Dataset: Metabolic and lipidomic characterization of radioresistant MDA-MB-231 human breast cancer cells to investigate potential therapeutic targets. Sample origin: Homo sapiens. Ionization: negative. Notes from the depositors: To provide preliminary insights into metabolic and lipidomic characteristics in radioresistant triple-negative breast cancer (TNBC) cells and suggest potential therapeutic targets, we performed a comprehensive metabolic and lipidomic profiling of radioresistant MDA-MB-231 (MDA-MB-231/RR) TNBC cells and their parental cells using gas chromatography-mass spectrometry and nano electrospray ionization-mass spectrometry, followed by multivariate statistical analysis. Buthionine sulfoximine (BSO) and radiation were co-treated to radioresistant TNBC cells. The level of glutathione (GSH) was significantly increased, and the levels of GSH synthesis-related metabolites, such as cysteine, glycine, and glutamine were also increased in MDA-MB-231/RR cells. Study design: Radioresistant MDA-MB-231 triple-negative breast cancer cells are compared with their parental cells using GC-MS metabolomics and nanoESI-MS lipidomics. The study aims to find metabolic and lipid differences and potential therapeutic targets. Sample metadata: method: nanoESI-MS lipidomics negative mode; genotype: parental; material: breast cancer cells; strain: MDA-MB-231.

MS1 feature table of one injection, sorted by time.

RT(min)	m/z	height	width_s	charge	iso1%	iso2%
0.32	784.2	3.9e3	11	-	-	-
0.32	606.2	3.4e3	5	-	-	-
0.32	569.3	2.8e3	7	-	-	-
0.32	1038.9	2.3e3	2	-	-	-
0.32	835.6	5.6e3	3	1	77	-
0.32	810.7	3.7e3	3	1	58	-
0.32	580.3	3.6e3	1	-	-	-
0.32	620.3	2.4e3	4	-	-	-
0.32	1087.3	2.4e3	5	-	-	-
0.33	863.6	5.8e3	3	-	-	-
0.33	806.8	3.6e3	3	-	-	-
0.33	762.3	3.1e3	10	-	-	-
0.33	889.6	3.0e3	4	1	70	-
0.33	750.5	2.9e3	12	-	-	-
0.33	1063.8	2.4e3	21	-	-	-
0.33	596.2	6.1e3	7	-	-	-
0.33	609.8	5.4e3	6	-	-	-
0.33	510.7	4.2e3	2	-	-	-
0.33	591.6	2.7e3	1	-	-	-
0.33	1067.3	2.6e3	2	-	-	-
0.33	1014.7	2.4e3	5	-	-	-
0.33	613.0	4.3e3	10	-	-	-
0.33	776.5	3.7e3	3	-	-	-
0.33	508.3	3.1e3	6	-	-	-
0.33	630.9	3.1e3	9	-	-	-
0.33	599.8	2.4e3	2	-	-	-
0.33	484.1	2.3e3	5	-	-	-
0.33	1058.9	2.2e3	9	-	-	-
0.33	539.3	5.5e3	2	-	-	-
0.33	608.5	5.2e3	1	-	-	-
0.33	718.6	3.9e3	7	-	-	-
0.33	1067.1	2.9e3	4	-	-	-
0.33	749.6	2.8e3	8	-	-	-
0.33	589.6	2.6e3	2	-	-	-
0.33	616.4	4.2e3	1	-	-	-
0.33	582.0	3.8e3	3	-	-	-
0.33	1066.5	3.2e3	9	-	-	-
0.33	859.5	2.4e3	6	-	-	-
0.34	718.6	4.6e3	3	-	-	-
0.34	606.5	3.7e3	1	-	-	-
0.34	1066.8	3.2e3	7	-	-	-
0.34	552.0	3.0e3	6	-	-	-
0.34	802.5	2.6e3	6	1	61	-
0.34	589.1	4.2e3	5	-	-	-
0.34	618.0	3.5e3	11	-	-	-
0.34	600.0	3.2e3	8	-	-	-
0.34	549.8	3.1e3	3	-	-	-
0.34	1038.3	2.7e3	8	-	-	-
0.34	746.6	2.6e3	4	-	-	-
0.34	816.5	2.6e3	5	-	-	-
0.34	766.6	2.5e3	4	-	-	-
0.34	483.2	2.4e3	5	-	-	-
0.34	830.5	2.2e3	9	-	-	-
0.34	592.2	4.6e3	6	-	-	-
0.34	577.6	3.2e3	3	-	-	-
0.34	833.1	2.6e3	6	-	-	-
0.34	604.9	2.3e3	5	-	-	-
0.34	576.2	3.6e3	6	-	-	-
0.34	719.6	3.2e3	5	-	-	-
0.34	512.0	3.2e3	13	-	-	-
0.34	636.9	2.4e3	7	-	-	-
0.34	886.6	5.5e3	3	-	-	-
0.34	835.5	5.4e3	1	-	-	-
0.34	784.1	4.7e3	9	-	-	-
0.34	808.5	4.5e3	7	-	-	-
0.34	1012.7	2.8e3	3	-	-	-
0.35	511.1	5.4e3	3	-	-	-
0.35	614.0	3.5e3	10	-	-	-
0.35	889.5	2.7e3	5	-	-	-
0.35	596.8	2.6e3	4	-	-	-
0.35	844.4	2.6e3	6	-	-	-
0.35	764.5	2.3e3	3	-	-	-
0.35	835.6	6.1e3	12	-	-	-
0.35	618.4	2.9e3	1	-	-	-
0.35	641.0	2.3e3	8	-	-	-
0.35	612.5	4.5e3	6	-	-	-
0.35	806.4	3.3e3	5	-	-	-
0.35	773.6	3.1e3	4	-	-	-
0.35	550.8	2.8e3	4	-	-	-
0.35	598.1	2.7e3	5	-	-	-
0.35	656.1	2.3e3	4	-	-	-
0.35	508.7	4.8e3	2	-	-	-
0.35	789.7	4.7e3	3	-	-	-
0.35	581.2	3.1e3	8	-	-	-
0.35	622.2	2.4e3	9	-	-	-
0.36	790.4	4.8e3	6	-	-	-
0.36	595.7	4.1e3	2	-	-	-
0.36	1067.3	3.3e3	1	-	-	-
0.36	1039.8	2.9e3	2	-	-	-
0.36	598.1	2.9e3	12	1	61	-
0.36	721.6	2.7e3	3	-	-	-
0.36	758.1	4.7e3	7	-	-	-
0.36	607.3	3.7e3	2	-	-	-
0.36	617.1	3.3e3	7	-	-	-
0.36	556.5	3.3e3	4	-	-	-
0.36	783.5	3.2e3	3	-	-	-
0.36	833.4	3.1e3	7	-	-	-
0.36	549.0	3.1e3	7	-	-	-
0.36	1062.8	2.8e3	16	-	-	-
0.36	1069.6	2.2e3	8	-	-	-
0.36	808.1	4.7e3	1	-	-	-
0.36	593.2	3.9e3	3	-	-	-
0.36	859.6	2.5e3	5	-	-	-
0.36	860.7	2.4e3	7	-	-	-
0.36	1042.5	2.2e3	5	-	-	-
0.36	611.2	5.6e3	3	-	-	-
0.36	588.9	4.0e3	9	-	-	-
0.36	557.5	3.6e3	4	-	-	-
0.36	810.6	3.1e3	6	-	-	-
0.36	1040.1	2.6e3	8	-	-	-
0.36	819.7	2.6e3	4	-	-	-
0.36	808.0	5.8e3	7	-	-	-
0.36	807.5	5.8e3	4	-	-	-
0.36	567.2	5.6e3	10	-	-	-
0.36	616.0	5.2e3	8	-	-	-
0.36	590.2	3.8e3	6	-	-	-
0.36	618.2	3.2e3	8	-	-	-
0.36	615.1	3.2e3	12	-	-	-
0.36	600.3	3.2e3	4	-	-	-
0.36	632.9	3.0e3	4	-	-	-
0.36	888.8	3.0e3	1	-	-	-
0.36	1039.5	3.0e3	4	-	-	-
0.36	790.0	2.8e3	1	-	-	-
0.36	1069.1	2.3e3	10	-	-	-
0.37	757.8	4.0e3	7	-	-	-
0.37	810.3	3.0e3	2	-	-	-
0.37	811.1	3.0e3	7	-	-	-
0.37	1014.6	2.5e3	2	-	-	-
0.37	1060.5	2.2e3	4	-	-	-
0.37	607.0	5.2e3	7	-	-	-
0.37	632.1	3.1e3	6	-	-	-
0.37	568.9	2.5e3	3	-	-	-
0.37	772.5	2.2e3	3	-	-	-
0.37	560.5	5.9e3	3	-	-	-
0.37	775.6	3.5e3	5	-	-	-
0.37	844.5	2.6e3	12	-	-	-
0.37	722.6	2.6e3	3	-	-	-
0.37	716.5	2.6e3	9	-	-	-
0.37	1032.9	2.4e3	2	-	-	-
0.37	506.7	2.3e3	3	-	-	-
0.37	625.9	2.2e3	3	-	-	-
0.37	806.2	2.2e3	1	-	-	-
0.37	592.1	5.3e3	9	-	-	-
0.37	614.0	3.9e3	10	-	-	-
0.37	630.9	3.4e3	3	-	-	-
0.37	792.5	3.3e3	1	1	44	-
0.37	804.4	3.1e3	7	-	-	-
0.37	640.0	2.9e3	6	-	-	-
0.37	1066.5	2.7e3	4	-	-	-
0.37	911.7	2.5e3	2	-	-	-
0.37	747.2	2.4e3	1	-	-	-
0.37	619.1	2.3e3	7	-	-	-
0.37	748.6	5.4e3	8	-	-	-
0.37	831.7	3.5e3	15	-	-	-
0.37	540.2	3.4e3	6	1	48	-
0.37	1068.5	3.2e3	6	-	-	-
0.37	813.7	2.7e3	5	1	64	-
0.37	648.2	2.2e3	7	-	-	-
0.38	616.0	5.1e3	5	-	-	-
0.38	597.1	4.2e3	10	1	54	-
0.38	617.1	3.6e3	12	-	-	-
0.38	819.4	3.5e3	10	1	70	-
0.38	533.3	2.9e3	7	-	-	-
0.38	816.4	2.3e3	4	-	-	-
0.38	719.8	2.3e3	1	-	-	-
0.38	568.2	6.2e3	12	1	50	-
0.38	834.5	3.2e3	8	-	-	-
0.38	775.5	3.1e3	8	1	69	-
0.38	862.9	2.4e3	1	-	-	-
0.38	762.7	2.3e3	6	-	-	-
0.38	596.2	5.6e3	8	-	-	-
0.38	507.1	2.9e3	5	-	-	-
0.38	507.9	2.4e3	16	-	-	-
0.38	732.3	2.4e3	16	-	-	-
0.38	733.5	2.2e3	2	-	-	-
0.38	523.3	2.2e3	1	-	-	-
0.38	556.9	4.7e3	10	-	-	-
0.38	606.2	3.4e3	4	-	-	-
0.38	512.2	3.0e3	9	-	-	-
0.38	837.4	2.8e3	4	-	-	-
0.38	1013.6	2.3e3	10	-	-	-
0.39	787.6	6.1e3	4	-	-	-
0.39	835.8	4.7e3	2	1	83	-
0.39	861.6	4.3e3	3	1	65	-
0.39	810.3	3.4e3	5	-	-	-
0.39	551.6	2.8e3	4	-	-	-
0.39	634.0	2.6e3	8	-	-	-
0.39	1036.2	2.4e3	6	-	-	-
0.39	638.0	2.4e3	4	-	-	-
0.39	758.1	4.5e3	11	-	-	-
0.39	581.9	3.7e3	4	-	-	-
0.39	630.1	2.6e3	4	-	-	-
0.39	807.2	4.5e3	3	-	-	-
0.39	808.6	3.7e3	2	-	-	-
0.39	633.0	2.9e3	1	-	-	-
0.39	581.4	2.7e3	1	-	-	-
0.39	597.9	2.6e3	7	-	-	-
0.39	595.0	5.5e3	4	-	-	-
0.39	578.2	4.9e3	5	-	-	-
0.39	718.6	4.3e3	6	-	-	-
0.39	632.2	3.0e3	7	-	-	-
0.39	618.3	2.9e3	2	-	-	-
0.39	626.3	2.8e3	12	-	-	-
0.39	621.0	2.5e3	2	-	-	-
0.39	589.6	2.5e3	2	-	-	-
0.39	641.1	2.3e3	10	-	-	-
0.39	857.5	2.2e3	6	-	-	-
0.39	611.9	4.5e3	6	-	-	-
0.39	588.9	4.2e3	13	-	-	-
0.39	1040.7	3.0e3	7	-	-	-
0.39	1065.8	3.0e3	13	-	-	-
0.39	746.4	2.5e3	1	-	-	-
0.39	636.3	2.3e3	9	-	-	-
0.39	911.6	2.2e3	6	1	57	-
0.40	836.5	4.7e3	6	1	58	-
0.40	809.5	3.5e3	5	-	-	-
0.40	551.4	3.0e3	1	-	-	-
0.40	1012.5	2.9e3	6	1	79	-
0.40	838.5	2.6e3	6	-	-	-
0.40	1036.8	2.4e3	8	-	-	-
0.40	1088.1	2.3e3	13	-	-	-
0.40	887.7	6.2e3	2	1	55	-
0.40	534.5	6.2e3	2	-	-	-
0.40	591.5	2.9e3	3	-	-	-
0.40	746.6	2.8e3	6	-	-	-
0.40	1043.7	2.2e3	2	-	-	-
0.40	886.6	5.7e3	6	-	-	-
0.40	606.9	5.1e3	4	-	-	-
0.40	552.2	3.6e3	21	-	-	-
0.40	812.4	2.9e3	10	-	-	-
0.40	600.1	2.8e3	3	-	-	-
0.40	581.2	2.6e3	2	-	-	-
0.40	624.2	2.6e3	7	-	-	-
0.40	1060.7	2.2e3	1	-	-	-
0.40	580.2	4.0e3	10	-	-	-
0.40	607.4	3.4e3	2	-	-	-
0.40	1038.0	2.6e3	13	-	-	-
0.40	749.6	2.3e3	4	-	-	-
0.40	592.3	4.4e3	6	-	-	-
0.40	633.0	3.4e3	8	-	-	-
0.40	776.6	3.3e3	4	1	76	-
0.40	618.0	3.3e3	6	-	-	-
0.40	507.2	2.8e3	6	-	-	-
0.40	1088.6	2.7e3	4	1	52	-
0.41	511.1	5.7e3	5	1	48	-
0.41	806.4	3.4e3	4	-	-	-
0.41	575.9	3.0e3	5	-	-	-
0.41	1042.5	2.5e3	2	-	-	-
0.41	642.1	2.4e3	7	-	-	-
0.41	1014.5	2.4e3	7	-	-	-
0.41	604.4	2.3e3	1	-	-	-
0.41	718.7	3.5e3	1	-	-	-
0.41	634.2	2.7e3	7	-	-	-
0.41	635.4	2.4e3	1	-	-	-
0.41	1068.2	2.4e3	3	-	-	-
0.41	1087.6	2.2e3	2	-	-	-
0.41	578.9	3.6e3	6	-	-	-
0.41	579.1	3.0e3	8	-	-	-
0.41	617.0	2.5e3	2	-	-	-
0.41	608.3	5.8e3	10	-	-	-
0.41	774.5	3.7e3	7	-	-	-
0.41	792.4	2.4e3	7	-	-	-
0.41	575.4	2.2e3	1	-	-	-
0.42	511.1	6.0e3	3	-	-	-
0.42	611.9	5.1e3	3	-	-	-
0.42	618.3	3.6e3	4	-	-	-
0.42	533.2	3.5e3	6	-	-	-
0.42	626.3	3.1e3	8	-	-	-
0.42	1067.8	2.9e3	2	-	-	-
0.42	644.2	2.3e3	6	-	-	-
0.42	819.1	2.3e3	2	-	-	-
0.42	538.1	6.2e3	16	-	-	-
0.42	863.7	5.9e3	3	-	-	-
0.42	606.4	3.3e3	3	-	-	-
0.42	509.9	2.9e3	2	-	-	-
0.42	833.7	2.8e3	1	-	-	-
0.42	640.4	2.4e3	8	-	-	-
0.42	532.8	2.4e3	3	-	-	-
0.42	625.6	2.3e3	2	-	-	-
0.42	593.6	4.6e3	1	-	-	-
0.42	616.4	4.3e3	2	-	-	-
0.42	576.1	3.7e3	6	-	-	-
0.42	835.9	5.3e3	2	-	-	-
0.42	834.5	4.6e3	5	-	-	-
0.42	889.6	3.4e3	9	-	-	-
0.42	861.4	3.3e3	4	1	81	-
0.42	861.8	3.2e3	1	1	83	-
0.42	507.0	2.7e3	3	-	-	-
0.42	804.4	2.7e3	7	-	-	-
0.42	886.8	4.8e3	2	-	-	-
0.42	567.0	4.7e3	6	-	-	-
0.42	864.6	4.0e3	4	1	67	-
0.42	640.0	3.0e3	6	-	-	-
0.42	577.1	2.8e3	8	-	-	-
0.42	550.4	2.6e3	1	-	-	-
0.42	1062.6	2.4e3	11	-	-	-
0.43	818.4	4.6e3	7	-	-	-
0.43	776.6	4.4e3	1	-	-	-
0.43	595.7	4.0e3	2	-	-	-
0.43	758.2	4.0e3	1	-	-	-
0.43	1038.3	3.9e3	2	1	55	-
0.43	792.6	2.8e3	5	-	-	-
0.43	1068.6	2.7e3	4	-	-	-
0.43	807.7	6.1e3	13	-	-	-
0.43	537.9	5.1e3	3	-	-	-
0.43	836.5	3.9e3	4	-	-	-
0.43	1040.6	3.2e3	11	1	76	-
0.43	617.7	2.5e3	3	-	-	-
0.43	1040.8	2.9e3	1	1	85	-
0.43	1088.6	2.3e3	6	-	-	-
0.43	590.1	4.2e3	8	-	-	-
0.43	551.1	3.5e3	19	-	-	-
0.43	549.2	3.0e3	7	-	-	-
0.43	809.8	2.8e3	1	-	-	-
0.43	749.6	2.7e3	4	-	-	-
0.43	744.6	2.5e3	6	-	-	-
0.43	721.6	2.4e3	7	-	-	-
0.43	791.4	2.3e3	4	-	-	-
0.43	862.9	2.2e3	1	-	-	-
0.43	616.0	5.1e3	6	-	-	-
0.43	807.5	5.0e3	2	-	-	-
0.43	577.9	4.6e3	5	-	-	-
0.43	613.2	4.4e3	8	-	-	-
0.43	578.5	3.7e3	1	-	-	-
0.43	774.5	2.9e3	6	-	-	-
0.43	1014.6	2.7e3	4	1	87	-
0.43	913.7	2.5e3	2	-	-	-
0.44	611.9	4.9e3	16	-	-	-
0.44	540.2	3.8e3	6	-	-	-
0.44	591.1	3.6e3	10	-	-	-
0.44	719.6	3.2e3	6	-	-	-
0.44	774.7	2.8e3	2	-	-	-
0.44	606.0	2.7e3	1	-	-	-
0.44	804.5	2.6e3	5	-	-	-
0.44	888.6	4.2e3	4	-	-	-
0.44	580.2	3.8e3	8	-	-	-
0.44	580.9	3.2e3	5	-	-	-
0.44	721.5	2.8e3	3	-	-	-
0.44	838.6	2.8e3	6	-	-	-
0.44	764.6	2.4e3	4	1	78	-
0.44	593.7	5.1e3	2	-	-	-
0.44	790.5	4.4e3	7	-	-	-
0.44	761.8	4.0e3	2	-	-	-
0.44	762.4	3.6e3	13	-	-	-
0.44	831.2	2.7e3	6	-	-	-
0.44	1063.4	2.6e3	5	-	-	-
0.44	890.6	2.2e3	3	-	-	-
0.44	610.3	6.1e3	8	-	-	-
0.44	537.9	5.5e3	5	-	-	-
0.44	748.6	5.4e3	3	-	-	-
0.44	587.8	4.7e3	7	-	-	-
0.44	806.6	4.3e3	14	-	-	-
0.44	762.3	3.5e3	6	-	-	-
0.44	775.5	3.3e3	6	-	-	-
0.44	509.9	3.1e3	7	-	-	-
0.44	1067.7	2.8e3	7	-	-	-
0.44	484.4	2.7e3	1	-	-	-
0.44	649.1	2.2e3	4	-	-	-
0.44	622.1	2.2e3	3	-	-	-
0.45	809.6	4.0e3	6	-	-	-
0.45	533.2	3.6e3	12	-	-	-
0.45	834.6	3.5e3	7	-	-	-
0.45	550.6	3.3e3	10	-	-	-
0.45	548.9	2.8e3	4	-	-	-
0.45	750.6	2.8e3	8	1	57	-
0.45	773.5	2.5e3	8	-	-	-
0.45	1039.9	2.4e3	7	-	-	-
0.45	631.7	2.4e3	3	-	-	-
0.45	784.8	4.2e3	4	-	-	-
0.45	1038.5	2.7e3	6	-	-	-
0.45	596.4	6.1e3	4	-	-	-
0.45	609.6	5.5e3	10	-	-	-
0.45	836.5	5.1e3	6	-	-	-
0.45	607.8	4.3e3	2	-	-	-
0.45	590.4	4.2e3	3	-	-	-
0.45	556.5	3.6e3	4	-	-	-
0.45	819.5	3.0e3	8	-	-	-
0.45	566.8	3.8e3	1	-	-	-
0.45	631.0	3.3e3	10	-	-	-
0.45	508.2	2.6e3	6	-	-	-
0.45	719.8	2.6e3	1	-	-	-
0.45	1060.6	2.3e3	12	-	-	-
0.45	619.3	2.3e3	5	-	-	-
0.45	844.4	2.3e3	6	-	-	-
0.45	807.1	3.8e3	1	-	-	-
0.45	567.7	3.6e3	4	-	-	-
0.45	616.8	3.2e3	2	-	-	-
0.45	623.7	2.8e3	9	-	-	-
0.45	820.5	2.8e3	3	-	-	-
0.45	540.4	2.8e3	2	-	-	-
0.45	832.0	2.6e3	6	1	83	-
0.45	509.8	2.4e3	1	-	-	-
0.45	766.5	2.4e3	10	-	-	-
0.45	641.1	2.3e3	6	-	-	-
0.45	648.2	2.3e3	6	-	-	-
0.46	759.5	4.5e3	2	-	-	-
0.46	864.6	3.7e3	3	-	-	-
0.46	595.3	5.3e3	8	-	-	-
0.46	1041.5	2.5e3	8	-	-	-
0.46	773.7	2.3e3	3	-	-	-
